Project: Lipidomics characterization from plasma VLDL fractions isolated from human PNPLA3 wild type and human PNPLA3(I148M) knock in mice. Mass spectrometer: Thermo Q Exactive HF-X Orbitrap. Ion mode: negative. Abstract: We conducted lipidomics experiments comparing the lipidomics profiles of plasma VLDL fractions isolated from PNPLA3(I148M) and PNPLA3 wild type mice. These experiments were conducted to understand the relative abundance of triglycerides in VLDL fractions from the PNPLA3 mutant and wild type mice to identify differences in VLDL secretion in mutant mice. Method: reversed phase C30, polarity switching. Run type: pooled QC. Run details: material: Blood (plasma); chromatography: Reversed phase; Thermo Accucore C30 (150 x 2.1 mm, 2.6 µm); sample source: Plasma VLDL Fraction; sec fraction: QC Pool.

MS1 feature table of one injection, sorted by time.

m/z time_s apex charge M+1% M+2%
317.9654 1293 9.1e4 - - -
427.9715 1294 3.7e5 - - -
836.8150 1294 1.1e5 - - -
490.8586 1294 9.1e4 - - -
249.4393 1294 1.1e5 - - -
227.0280 1294 9.7e4 - - -
710.6485 1294 9.4e4 - - -
249.1199 1296 1.1e5 - - -
247.9801 1297 9.3e4 - - -
455.1517 1298 1.1e5 - - -
494.8530 1298 9.2e4 - - -
609.5638 1298 1.2e5 - - -
535.9353 1298 1.0e5 - - -
266.9106 1298 1.1e5 - - -
284.9427 1298 9.2e4 - - -
225.1179 1299 1.3e5 - - -
255.1098 1299 1.0e5 - - -
510.8822 1299 9.4e4 - - -
736.5859 1300 1.2e5 - - -
264.9343 1300 1.1e5 - - -
584.8409 1300 9.3e4 - - -
474.9077 1300 9.3e4 - - -
244.9014 1300 1.1e5 - - -
396.8914 1300 1.1e5 - - -
426.9511 1301 9.0e4 - - -
738.7067 1301 9.5e4 - - -
542.8554 1302 9.9e4 - - -
253.0890 1302 9.6e4 - - -
304.1266 1302 1.0e5 - - -
285.9673 1302 9.9e4 - - -
333.9383 1302 9.3e4 - - -
280.9667 1303 9.7e4 - - -
225.1140 1303 1.2e5 - - -
331.1126 1303 1.0e5 - - -
248.9317 1304 1.4e5 - - -
226.9629 1304 1.2e5 - - -
249.1495 1305 1.1e5 - - -
312.9189 1305 1.0e5 - - -
225.1187 1307 1.5e5 - - -
770.9620 1307 3.3e5 - - -
738.7073 1309 1.1e5 - - -
243.0605 1310 1.0e5 - - -
269.1401 1311 9.1e4 - - -
421.9425 1311 9.7e4 - - -
262.1236 1312 9.0e4 - - -
843.5942 1312 9.2e4 - - -
725.6930 1313 1.2e5 - - -
249.1165 1313 1.3e5 - - -
919.9061 1313 1.2e5 - - -
525.4517 1313 1.1e5 - - -
727.6009 1313 9.9e4 - - -
710.6768 1313 9.7e4 - - -
227.0281 1314 1.3e5 - - -
247.0940 1314 1.0e5 - - -
508.8942 1314 1.1e5 - - -
772.9587 1315 2.1e5 - - -
204.9401 1315 9.2e4 - - -
588.8355 1316 1.1e5 - - -
764.7594 1316 9.9e4 - - -
460.8919 1316 9.2e4 - - -
494.8530 1316 9.2e4 - - -
525.4713 1316 1.9e5 - - -
362.8759 1316 9.9e4 - - -
521.9143 1317 2.7e5 - - -
225.1180 1317 1.8e5 - - -
314.1088 1317 1.2e5 - - -
281.9434 1317 1.1e5 - - -
536.8850 1317 1.0e5 - - -
310.9314 1317 2.8e5 - - -
399.9602 1317 2.0e5 - - -
343.9259 1317 1.4e5 - - -
253.0889 1317 1.2e5 - - -
201.1130 1317 1.2e5 - - -
401.0987 1317 1.0e5 - - -
294.0974 1317 9.8e4 - - -
430.9266 1317 9.2e4 - - -
735.5827 1318 2.4e5 - - -
285.9673 1318 2.1e5 - - -
342.0536 1318 1.4e5 - - -
241.0946 1318 1.4e5 - - -
308.9165 1318 1.3e5 - - -
276.1037 1318 1.2e5 - - -
327.0925 1318 1.2e5 - - -
265.9506 1318 1.2e5 - - -
372.1268 1318 1.1e5 - - -
402.8851 1318 1.1e5 - - -
365.1351 1318 1.0e5 - - -
593.5888 1318 3.9e5 - - -
330.1118 1318 3.0e5 - - -
238.9316 1318 2.7e5 - - -
428.1017 1318 2.6e5 - - -
378.9187 1318 2.2e5 - - -
212.9876 1318 2.1e5 - - -
237.0758 1318 2.0e5 - - -
243.9536 1318 2.0e5 - - -
301.0771 1318 1.4e5 - - -
386.1298 1318 1.4e5 - - -
295.9515 1318 1.2e5 - - -
229.0375 1318 1.2e5 - - -
803.8228 1318 1.1e5 - - -
